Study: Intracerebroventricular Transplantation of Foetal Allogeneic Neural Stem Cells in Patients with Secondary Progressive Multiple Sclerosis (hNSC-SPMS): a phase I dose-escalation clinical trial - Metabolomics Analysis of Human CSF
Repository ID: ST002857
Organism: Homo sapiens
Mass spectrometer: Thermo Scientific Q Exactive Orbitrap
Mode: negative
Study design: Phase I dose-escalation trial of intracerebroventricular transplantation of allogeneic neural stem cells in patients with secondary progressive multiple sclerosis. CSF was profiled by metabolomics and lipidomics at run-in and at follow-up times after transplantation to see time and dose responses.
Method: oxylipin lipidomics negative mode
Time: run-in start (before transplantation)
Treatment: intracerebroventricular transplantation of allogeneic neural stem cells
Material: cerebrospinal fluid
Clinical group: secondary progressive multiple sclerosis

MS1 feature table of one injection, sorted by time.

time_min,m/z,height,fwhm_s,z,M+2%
2.08,117.059,2.4e4,4,-,-
2.09,271.119,3.4e4,36,-,-
2.09,256.156,2.4e4,3,-,-
2.11,155.070,3.1e4,113,-,-
2.11,154.995,2.1e4,86,-,-
2.12,543.281,4.5e4,3,-,-
2.12,249.978,1.1e5,10,-,-
2.12,261.136,3.9e4,59,-,-
2.14,307.968,3.4e4,5,-,-
2.15,299.935,1.2e5,6,-,-
2.15,359.946,5.2e4,5,-,-
2.15,301.932,5.0e4,6,-,-
2.15,258.171,3.2e4,4,-,-
2.15,286.970,2.9e4,90,-,-
2.15,349.917,2.3e4,5,-,-
2.15,142.995,2.1e4,8,-,-
2.15,313.129,2.1e4,23,-,-
2.16,255.011,2.2e5,4,-,-
2.16,281.010,1.4e5,4,-,-
2.16,247.963,7.7e4,5,-,-
2.16,310.931,7.6e4,5,-,-
2.16,253.015,7.2e4,4,-,-
2.16,227.016,5.6e4,4,-,-
2.16,254.937,5.3e4,4,-,-
2.16,267.964,5.0e4,4,-,-
2.16,241.108,5.0e4,40,-,-
2.16,355.047,4.5e4,3,-,-
2.16,144.044,3.9e4,100,-,-
2.16,345.156,3.8e4,6,-,-
2.16,421.974,2.6e4,2,-,-
2.16,229.011,2.2e4,3,-,-
2.16,264.966,2.6e5,4,-,-
2.16,211.046,1.9e5,3,-,-
2.16,431.962,1.6e5,4,1,-
2.16,307.948,1.0e5,4,-,-
2.16,382.005,9.2e4,3,1,-
2.16,220.976,7.9e4,4,-,-
2.16,451.988,7.5e4,3,1,-
2.16,419.978,5.2e4,3,-,-
2.16,375.054,5.0e4,3,-,-
2.16,223.974,4.9e4,4,-,-
2.16,289.906,3.9e4,5,-,-
2.16,161.012,3.2e4,84,-,-
2.16,291.903,2.7e4,5,-,-
2.16,381.027,2.7e4,3,-,-
2.16,315.145,2.7e4,19,-,-
2.16,327.145,2.2e4,20,-,-
2.16,212.045,2.0e4,2,-,-
2.17,243.124,8.4e4,12,-,-
2.17,407.984,6.0e4,4,-,-
2.17,227.092,4.9e4,21,-,-
2.17,308.931,4.6e4,3,-,-
2.17,307.932,4.2e4,4,-,-
2.17,278.994,3.9e4,4,-,-
2.17,304.933,3.5e4,4,-,-
2.17,499.950,3.3e4,5,-,-
2.17,265.965,2.9e4,5,-,-
2.17,312.934,2.8e4,2,-,-
2.17,326.926,2.7e4,4,-,-
2.17,329.161,2.5e4,24,-,-
2.17,279.031,2.5e4,5,-,-
2.17,315.920,2.3e4,3,-,-
2.17,539.250,2.2e4,2,-,-
2.17,281.969,6.3e4,7,-,-
2.17,169.086,4.0e4,73,-,-
2.17,216.124,3.6e4,146,-,-
2.17,315.929,2.3e4,4,-,-
2.17,256.156,2.0e4,2,-,-
2.18,307.984,1.1e5,6,-,-
2.18,355.987,7.6e4,6,1,-
2.18,609.253,2.9e4,3,-,-
2.18,527.287,2.0e4,2,-,-
2.19,118.926,7.2e4,7,-,-
2.19,299.150,3.4e4,23,-,-
2.19,137.023,3.0e4,115,-,-
2.19,335.889,2.7e4,5,-,-
2.19,372.066,2.0e4,85,-,-
2.19,321.005,4.2e4,2,-,-
2.19,141.055,2.4e4,80,-,-
2.19,323.002,2.4e4,2,-,-
2.20,225.113,3.5e4,22,-,-
2.21,422.071,2.9e4,2,-,-
2.21,407.208,2.8e4,2,-,-
2.21,185.100,2.1e4,2,-,-
2.22,211.097,3.6e4,15,-,-
2.22,125.096,2.8e4,15,-,-
2.23,183.102,3.5e4,38,-,-
2.23,255.124,3.0e4,32,-,-
2.23,167.071,2.2e4,27,-,-
2.23,168.989,2.6e4,17,-,-
2.23,313.166,2.1e4,37,-,-
2.24,311.150,2.3e4,14,-,-
2.24,282.133,2.2e4,2,-,-
2.24,104.927,2.0e4,64,-,-
2.25,214.145,2.6e5,3,1,-
2.25,187.097,2.5e5,15,1,-
2.25,539.250,2.1e5,3,1,-
2.25,168.029,3.5e4,3,-,-
2.25,273.135,3.2e4,63,-,-
2.25,153.006,2.7e4,3,-,-
2.25,431.123,2.5e4,86,-,-
2.25,229.069,2.5e4,39,-,-
2.25,495.224,1.0e5,3,1,-
2.25,331.924,7.2e4,3,-,-
2.25,365.904,4.3e4,3,-,-
2.25,507.960,3.8e4,2,-,-
2.25,117.018,3.6e4,146,-,-
2.25,459.999,3.6e4,2,-,-
2.25,297.957,3.6e4,3,-,-
2.25,572.112,3.1e4,78,-,-
2.25,324.992,3.0e4,2,-,-
2.25,333.934,2.9e4,2,-,-
2.25,367.901,2.7e4,2,-,-
2.25,269.140,2.5e4,25,-,-
2.25,170.832,2.4e4,64,-,-
2.26,277.016,2.1e5,3,-,-
2.26,242.038,1.7e5,2,-,-
2.26,226.006,1.7e5,3,-,-
2.26,329.927,1.6e5,3,-,-
2.26,339.956,1.6e5,2,-,-
2.26,535.997,1.5e5,2,1,25
2.26,243.036,1.4e5,3,-,-
2.26,287.045,1.3e5,3,-,-
2.26,227.004,1.1e5,3,-,-
2.26,121.028,1.1e5,153,-,-
2.26,343.962,9.7e4,3,-,-
2.26,485.978,8.7e4,3,1,-
2.26,279.013,8.4e4,3,-,-
2.26,729.179,8.2e4,140,1,-
2.26,311.003,7.0e4,3,-,-
2.26,222.682,6.9e4,3,-,-
2.26,291.016,6.7e4,3,-,-
2.26,145.086,6.5e4,68,-,-
2.26,199.097,6.1e4,42,-,-
2.26,296.959,5.7e4,3,-,-
2.26,309.014,5.4e4,2,-,-
2.26,551.148,5.3e4,78,-,-
2.26,340.965,5.1e4,3,-,-
2.26,209.079,4.8e4,13,-,-
2.26,500.090,3.7e4,86,-,-
2.26,285.003,3.6e4,3,-,-
2.26,331.071,3.5e4,2,-,-
2.26,298.954,3.5e4,3,-,-
2.26,278.015,3.2e4,2,-,-
2.26,283.086,3.1e4,2,-,-
2.26,371.171,2.7e4,11,-,-
2.26,335.961,2.6e4,14,-,-
2.26,149.060,2.5e4,31,-,-
2.26,342.964,2.5e4,3,-,-
2.26,283.119,2.4e4,24,-,-
2.26,419.051,2.2e4,69,-,-
2.26,501.087,2.0e4,72,-,-
2.26,213.113,5.3e4,40,-,-
2.26,222.679,5.0e4,5,-,-
2.26,257.103,4.8e4,23,-,-
2.26,331.009,3.7e4,3,-,-
2.26,239.903,3.4e4,69,-,-
2.26,297.244,3.3e4,138,-,-
2.26,143.034,2.6e4,41,-,-
2.26,263.009,2.4e4,64,-,-
2.26,364.946,2.2e4,1,-,-
2.26,141.091,2.0e4,67,-,-
2.26,156.958,2.0e4,5,-,-
2.26,203.128,2.0e4,3,-,-
2.27,223.375,7.2e4,6,-,-
2.27,158.892,4.1e4,73,-,-
2.27,156.998,3.3e4,93,-,-
2.27,285.135,2.6e4,30,-,-
2.27,199.022,2.6e4,33,-,-
2.27,179.936,2.3e4,58,-,-
2.28,335.917,2.2e4,55,-,-
2.28,235.944,7.0e4,58,-,-
2.28,371.066,6.9e4,149,-,-
2.28,150.001,3.4e4,3,-,-
2.28,145.966,2.2e4,57,-,-
2.28,290.941,2.1e4,55,-,-
2.28,341.161,2.0e4,20,-,-
2.29,171.102,2.9e5,17,1,-
2.29,153.091,4.0e4,19,-,-
2.29,743.140,3.8e4,143,-,-
2.29,333.963,3.0e4,45,-,-
2.30,525.271,5.1e4,3,-,-
2.30,239.090,3.9e4,13,-,-
2.30,153.055,2.1e4,25,-,-
2.31,232.988,2.9e4,72,-,-
2.32,259.083,5.2e4,6,-,-
2.32,343.176,2.0e4,5,-,-
2.32,297.075,2.2e5,3,1,40
2.32,364.022,6.9e4,3,-,-
2.32,150.988,6.3e4,3,-,-
2.32,261.539,5.2e4,2,-,-
2.32,323.054,3.9e4,3,-,-
2.32,303.145,3.8e4,4,-,-
2.32,341.065,3.8e4,4,-,-
2.32,363.024,3.2e4,3,-,-
2.32,576.116,3.2e4,2,-,-
2.32,329.074,2.9e4,3,-,-
2.32,385.964,2.6e4,3,-,-
2.32,283.155,2.6e4,19,-,-
2.32,302.005,2.4e4,2,-,-
2.32,552.149,2.3e4,37,-,-
2.32,192.066,2.2e4,2,-,-
2.32,493.070,2.0e4,75,-,-
2.33,406.021,6.8e4,3,-,-
2.33,506.037,6.4e4,3,1,-
2.33,361.024,4.9e4,3,-,-
2.33,351.130,4.8e4,3,-,-
2.33,405.192,4.1e4,2,-,-
2.33,148.979,3.5e4,60,-,-
2.33,584.139,3.2e4,95,-,-
2.33,305.088,2.9e4,5,-,-
2.33,329.176,2.7e4,2,-,-
2.33,243.088,2.7e4,4,-,-
2.33,282.995,2.6e4,3,-,-
2.33,395.992,2.5e4,2,-,-
2.33,323.885,2.1e4,62,-,-
2.33,432.010,2.0e4,2,-,-
2.33,301.006,1.3e5,3,-,-
2.33,118.926,6.5e4,7,-,-
2.33,301.023,5.6e4,4,-,-
2.33,207.931,4.6e4,62,-,-
2.33,541.266,2.6e4,2,-,-
2.33,269.151,2.6e4,84,-,-
2.33,236.912,2.4e4,71,-,-
2.33,225.915,2.3e4,24,-,-
2.33,303.003,2.3e4,2,-,-
2.33,216.966,2.0e4,72,-,-
2.33,292.995,2.0e4,2,-,-
2.34,300.026,7.7e4,3,-,-
2.35,353.014,2.8e4,3,-,-
2.36,130.983,3.9e4,142,-,-
2.36,189.956,2.4e4,58,-,-
2.37,407.208,1.6e5,2,1,-
2.37,257.140,5.8e4,20,-,-
2.37,183.004,1.2e5,6,-,-
2.37,130.065,2.2e4,4,-,-
2.38,481.245,5.5e4,3,1,-
2.38,245.140,3.6e4,18,-,-
2.39,226.997,3.3e4,71,-,-
2.39,164.930,2.3e4,39,-,-
2.40,411.158,1.9e5,4,1,29
2.40,369.174,3.0e4,2,-,-
2.40,428.093,2.4e4,3,-,-
2.40,465.213,2.3e4,6,-,-
2.40,239.446,2.0e4,2,-,-
2.41,541.266,4.6e4,3,-,-
2.41,218.982,2.3e5,144,1,-
2.41,222.683,8.0e4,2,-,-
2.41,127.039,3.8e4,95,-,-
2.41,447.064,3.7e4,54,-,-
2.41,145.930,3.6e4,23,-,-
2.42,222.679,1.1e5,2,-,-
2.42,223.376,1.0e5,2,-,-
2.42,365.904,9.4e4,3,1,65
2.42,118.926,6.9e4,2,-,-
2.42,465.110,5.2e4,148,-,-
2.42,309.014,5.1e4,2,-,-
2.42,731.178,4.0e4,148,-,-
2.42,283.086,3.4e4,3,-,-
2.42,377.930,3.0e4,3,-,-
2.42,756.074,2.9e4,2,-,-
2.42,329.927,2.5e4,4,-,-
2.42,333.934,2.5e4,1,-,-
2.42,355.029,2.4e4,2,-,-
2.42,270.171,2.4e4,2,-,-
2.42,535.997,2.8e5,2,1,24
2.42,226.006,1.8e5,3,-,-
2.42,291.016,1.5e5,2,-,-
2.42,242.038,1.5e5,3,-,-
2.42,243.036,1.3e5,3,-,-
2.42,343.962,1.2e5,2,-,-
2.42,385.962,1.1e5,2,-,-
2.42,277.016,9.8e4,2,-,-
2.42,357.008,9.4e4,2,-,-
2.42,485.978,8.8e4,2,-,-
2.42,331.009,8.2e4,3,-,-
2.42,375.933,8.2e4,3,-,-
2.42,287.045,7.6e4,3,-,-
2.42,340.964,6.4e4,3,-,-
2.42,387.098,4.0e4,85,-,-
2.42,279.013,3.9e4,3,-,-
2.42,342.964,3.8e4,2,-,-
2.42,331.071,3.3e4,3,-,-
2.42,507.959,3.0e4,1,-,-
2.42,344.961,2.8e4,2,-,-
2.42,459.999,2.8e4,1,-,-
2.42,647.129,2.5e4,83,-,-
2.42,330.935,2.5e4,1,-,-
2.42,411.950,2.3e4,1,-,-
2.43,383.982,3.9e4,3,-,-
2.43,595.122,2.7e4,103,-,-
2.43,367.014,2.2e4,1,-,-
2.44,300.026,1.2e5,3,-,-
2.44,301.023,8.4e4,3,-,-
2.44,353.014,2.2e4,2,-,-
2.44,185.118,1.2e5,113,-,-
2.45,270.079,1.6e5,2,1,-
2.45,287.942,2.2e4,59,-,-
2.46,327.974,3.5e4,4,-,-
2.46,227.129,4.7e4,66,-,-
2.46,289.166,2.4e4,4,-,-
2.47,201.113,1.5e5,9,1,-
2.47,381.203,8.0e4,5,1,-
2.47,255.197,3.8e4,145,-,-
2.48,301.006,1.3e5,3,-,-
2.48,152.034,6.6e4,3,-,-
2.48,285.090,3.2e4,2,-,-
2.48,166.086,3.0e4,143,-,-
2.48,302.005,2.5e4,3,-,-
2.48,282.995,2.3e4,7,-,-
2.48,223.094,2.1e4,7,-,-
2.48,239.445,2.0e4,2,-,-
2.49,583.257,4.3e4,2,-,-
2.49,187.133,6.5e4,22,-,-
2.49,253.955,4.3e4,65,-,-
2.49,533.021,3.1e4,2,-,-
2.49,375.025,2.1e4,8,-,-
2.50,159.102,1.1e5,5,-,-
2.50,224.032,7.9e4,5,-,-
2.50,296.148,2.6e4,3,-,-
2.51,178.993,2.0e4,61,-,-
2.52,300.026,9.5e4,3,-,-
2.52,301.023,7.4e4,4,-,-
2.52,353.014,2.1e4,2,-,-
2.53,367.014,2.5e4,2,-,-
2.54,204.966,2.3e4,85,-,-
2.56,645.131,3.0e4,88,-,-
2.57,409.223,2.7e4,2,-,-
2.58,127.039,3.1e4,9,-,-
2.58,237.044,3.0e4,3,-,-
2.58,359.150,2.5e4,3,-,-
2.58,239.129,2.3e4,15,-,-
2.58,417.213,4.3e4,6,-,-
2.60,411.239,3.4e4,5,-,-
2.60,235.926,6.5e4,71,-,-
2.61,180.923,2.5e4,79,-,-
2.62,152.034,5.8e4,3,-,-
2.62,487.255,5.3e4,5,-,-
2.62,287.151,2.1e4,17,-,-
2.64,367.159,1.3e5,2,1,-
2.64,271.155,5.9e4,8,-,-
2.64,227.201,2.0e4,55,-,-
2.65,287.045,2.7e5,2,-,-
2.65,242.038,1.9e5,3,1,-
2.65,211.046,1.7e5,3,-,-
2.65,243.036,1.5e5,3,-,-
2.65,168.999,9.5e4,3,-,-
2.65,151.988,5.3e4,3,-,-
2.65,288.043,3.5e4,2,-,-
2.65,277.016,3.2e4,2,-,-
2.65,343.962,3.1e4,2,-,-
2.65,152.967,2.9e4,2,-,-
2.65,385.962,2.6e4,2,-,-
2.65,213.025,2.2e4,4,-,-
2.66,371.190,2.0e5,3,1,-
2.66,152.985,3.6e4,2,-,-
2.66,289.041,2.7e4,2,-,-
2.66,285.171,2.0e4,22,-,-
2.67,118.926,5.4e4,4,-,-
2.67,116.920,4.6e4,86,-,-
2.69,249.978,1.9e5,70,1,-
2.69,197.118,2.6e4,63,-,-
2.70,118.926,5.5e4,4,-,-
2.70,355.176,2.8e4,2,-,-
2.71,243.070,8.6e4,2,-,-
2.71,127.038,2.7e4,3,-,-
2.72,339.920,3.2e4,71,-,-
2.72,304.914,3.2e4,82,-,-
2.72,339.182,2.4e4,3,-,-
2.75,369.174,7.1e4,3,-,-
2.75,303.181,2.5e4,3,-,-
2.76,215.129,1.2e5,10,-,-
2.76,180.973,9.8e4,72,-,-
2.76,206.972,3.1e4,71,-,-
2.77,431.229,1.0e5,5,1,-
2.77,118.926,5.7e4,3,-,-
2.77,245.083,3.5e4,2,-,-
2.77,453.211,2.6e4,4,-,-
2.77,175.959,3.4e4,125,-,-
2.78,303.989,1.5e5,71,-,-
2.78,152.978,5.6e4,70,-,-
2.79,178.977,9.6e4,71,-,-
2.80,223.376,2.3e4,7,-,-
2.81,310.164,1.6e5,2,1,-
2.81,264.158,5.6e4,3,-,-
2.81,300.135,3.6e4,3,-,-
2.81,225.149,3.1e4,3,-,-
2.81,237.044,3.1e4,3,-,-
2.81,775.681,2.4e4,2,-,-
2.81,205.988,2.0e4,66,-,-
2.82,226.987,7.2e4,5,-,-
2.83,150.982,2.0e4,33,-,-
2.84,118.926,5.5e4,3,-,-
2.84,166.050,4.3e4,8,-,-
2.84,192.066,2.3e4,4,-,-
2.85,300.026,1.3e5,3,-,-
2.85,301.023,1.0e5,3,-,-
2.85,345.032,4.0e4,3,-,-
2.85,367.014,3.9e4,2,-,-
2.85,353.014,3.6e4,2,-,-
